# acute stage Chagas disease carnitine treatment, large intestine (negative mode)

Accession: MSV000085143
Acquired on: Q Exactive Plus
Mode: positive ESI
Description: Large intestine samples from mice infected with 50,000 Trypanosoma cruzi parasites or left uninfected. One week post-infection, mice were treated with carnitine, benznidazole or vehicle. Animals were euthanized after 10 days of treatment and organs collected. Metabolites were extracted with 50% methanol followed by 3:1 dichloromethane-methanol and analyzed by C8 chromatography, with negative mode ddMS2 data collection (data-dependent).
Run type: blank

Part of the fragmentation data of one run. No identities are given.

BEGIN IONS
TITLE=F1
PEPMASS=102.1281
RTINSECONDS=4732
56.965 999
61.008 76
70.013 432
79.018 454
88.024 71
102.128 115
END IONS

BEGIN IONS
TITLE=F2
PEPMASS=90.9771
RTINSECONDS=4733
61.069 132
65.039 212
73.084 999
80.881 129
END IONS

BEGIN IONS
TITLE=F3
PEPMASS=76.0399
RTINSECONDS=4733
58.029 144
58.066 999
59.037 829
76.040 873
END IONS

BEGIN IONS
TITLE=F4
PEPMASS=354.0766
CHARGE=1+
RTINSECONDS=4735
62.982 189
64.978 33
72.081 51
104.008 102
104.993 268
132.987 902
146.019 120
172.034 26
216.024 144
226.069 115
231.143 25
244.078 354
336.065 228
354.077 999
END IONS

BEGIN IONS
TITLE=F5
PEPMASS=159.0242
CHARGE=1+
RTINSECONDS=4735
56.965 170
58.961 614
76.928 132
76.933 545
90.977 421
94.944 142
97.992 795
115.047 184
116.002 548
117.960 999
117.998 131
134.012 204
135.970 122
136.008 205
END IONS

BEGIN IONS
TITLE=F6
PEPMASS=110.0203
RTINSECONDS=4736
68.050 33
69.045 164
72.938 38
77.999 519
87.004 999
90.948 34
93.045 25
96.010 45
110.020 42
END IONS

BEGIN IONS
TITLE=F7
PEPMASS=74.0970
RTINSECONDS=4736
56.050 437
57.034 175
57.045 36
57.071 10
70.066 11
74.097 999
END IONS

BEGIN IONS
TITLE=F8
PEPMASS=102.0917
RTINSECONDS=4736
56.965 999
61.008 85
70.013 495
79.018 381
88.023 95
102.091 45
END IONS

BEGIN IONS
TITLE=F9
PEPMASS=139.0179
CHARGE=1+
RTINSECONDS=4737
56.965 999
66.049 23
97.992 144
121.040 81
END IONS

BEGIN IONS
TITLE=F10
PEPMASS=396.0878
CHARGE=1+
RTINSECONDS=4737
62.982 169
64.978 37
69.971 106
104.008 101
104.992 333
132.987 141
144.039 78
154.969 26
172.035 53
216.024 348
286.088 30
318.054 21
336.065 999
396.086 547
END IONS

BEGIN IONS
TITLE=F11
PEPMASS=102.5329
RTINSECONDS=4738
56.965 999
58.065 26
59.061 47
61.008 44
70.013 301
72.987 21
79.018 432
88.023 31
END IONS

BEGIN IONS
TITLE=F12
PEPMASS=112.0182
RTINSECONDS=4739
56.965 34
68.008 33
69.045 66
70.066 62
77.013 35
79.997 116
84.081 32
88.004 62
89.002 999
94.040 42
95.024 243
95.061 29
98.008 212
112.018 73
END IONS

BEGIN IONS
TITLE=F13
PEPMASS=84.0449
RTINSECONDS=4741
55.055 57
56.050 732
57.054 50
67.055 56
82.065 22
84.045 999
END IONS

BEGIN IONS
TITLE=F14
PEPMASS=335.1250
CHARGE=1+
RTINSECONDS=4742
56.965 86
64.978 225
67.055 38
68.900 36
99.906 44
164.160 49
198.913 47
266.899 88
275.096 48
332.341 45
335.122 999
END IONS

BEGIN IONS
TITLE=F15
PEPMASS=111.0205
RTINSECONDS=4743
56.965 109
60.045 59
78.999 144
79.018 65
88.005 999
97.010 196
END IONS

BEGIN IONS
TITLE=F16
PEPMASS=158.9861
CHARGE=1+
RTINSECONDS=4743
56.965 155
58.961 626
76.928 126
76.933 511
90.977 428
94.944 133
97.992 815
115.047 191
116.002 579
117.960 999
117.998 146
134.012 172
136.008 203
139.018 135
END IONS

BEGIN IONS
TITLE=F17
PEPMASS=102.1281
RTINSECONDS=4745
56.965 999
61.008 107
70.013 399
79.018 451
88.023 61
102.128 114
END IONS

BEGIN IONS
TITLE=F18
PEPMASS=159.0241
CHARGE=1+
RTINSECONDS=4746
56.965 168
58.961 574
76.928 129
76.933 598
90.977 414
94.944 135
97.992 837
115.047 163
116.002 566
117.960 999
117.997 120
134.012 237
136.008 209
139.018 147
END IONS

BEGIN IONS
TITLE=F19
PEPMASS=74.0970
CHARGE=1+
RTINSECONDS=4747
56.050 422
57.034 157
57.045 32
57.071 9
70.066 10
74.097 999
END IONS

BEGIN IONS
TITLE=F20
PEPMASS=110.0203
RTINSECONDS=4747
68.050 22
68.994 30
69.045 91
72.937 43
77.999 583
87.004 999
90.948 32
93.045 21
96.009 34
99.014 28
110.020 63
END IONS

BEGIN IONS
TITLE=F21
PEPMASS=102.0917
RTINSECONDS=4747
56.965 999
61.008 111
70.013 413
79.018 557
84.081 20
88.024 82
102.092 42
END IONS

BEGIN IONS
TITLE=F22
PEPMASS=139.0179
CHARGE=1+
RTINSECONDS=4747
56.965 999
97.992 138
121.039 36
END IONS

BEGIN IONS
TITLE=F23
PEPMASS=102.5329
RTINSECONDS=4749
56.965 999
59.061 69
61.008 29
70.013 310
79.018 278
88.023 73
END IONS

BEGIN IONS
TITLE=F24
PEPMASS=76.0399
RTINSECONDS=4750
58.029 148
58.066 967
59.037 999
76.040 938
END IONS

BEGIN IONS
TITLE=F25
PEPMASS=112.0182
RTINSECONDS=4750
56.965 38
68.008 26
69.045 87
70.066 34
77.013 27
79.997 115
84.081 28
88.005 49
89.002 999
94.040 35
95.024 276
95.061 34
98.007 243
112.018 48
END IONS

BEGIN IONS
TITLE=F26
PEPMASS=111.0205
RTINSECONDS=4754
56.965 92
60.045 65
78.999 161
79.018 84
88.005 999
97.010 208
111.020 35
END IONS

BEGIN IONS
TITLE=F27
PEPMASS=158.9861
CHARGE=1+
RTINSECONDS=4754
56.965 189
58.961 704
76.928 160
76.933 512
90.977 453
97.992 944
115.047 161
116.002 630
117.960 999
117.998 178
134.012 217
135.970 138
136.008 256
139.018 158
END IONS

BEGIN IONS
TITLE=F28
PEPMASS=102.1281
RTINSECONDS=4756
56.965 999
61.008 95
70.013 427
70.941 20
79.018 417
88.024 85
102.128 125
END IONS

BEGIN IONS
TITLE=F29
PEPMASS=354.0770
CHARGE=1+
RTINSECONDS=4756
56.965 28
62.982 166
64.978 29
104.008 74
104.993 206
132.987 856
146.018 88
172.034 76
216.023 159
226.069 81
231.144 31
244.078 329
336.065 227
354.076 999
END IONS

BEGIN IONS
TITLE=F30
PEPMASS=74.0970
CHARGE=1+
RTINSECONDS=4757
56.050 420
57.034 168
57.045 31
70.066 10
74.097 999
END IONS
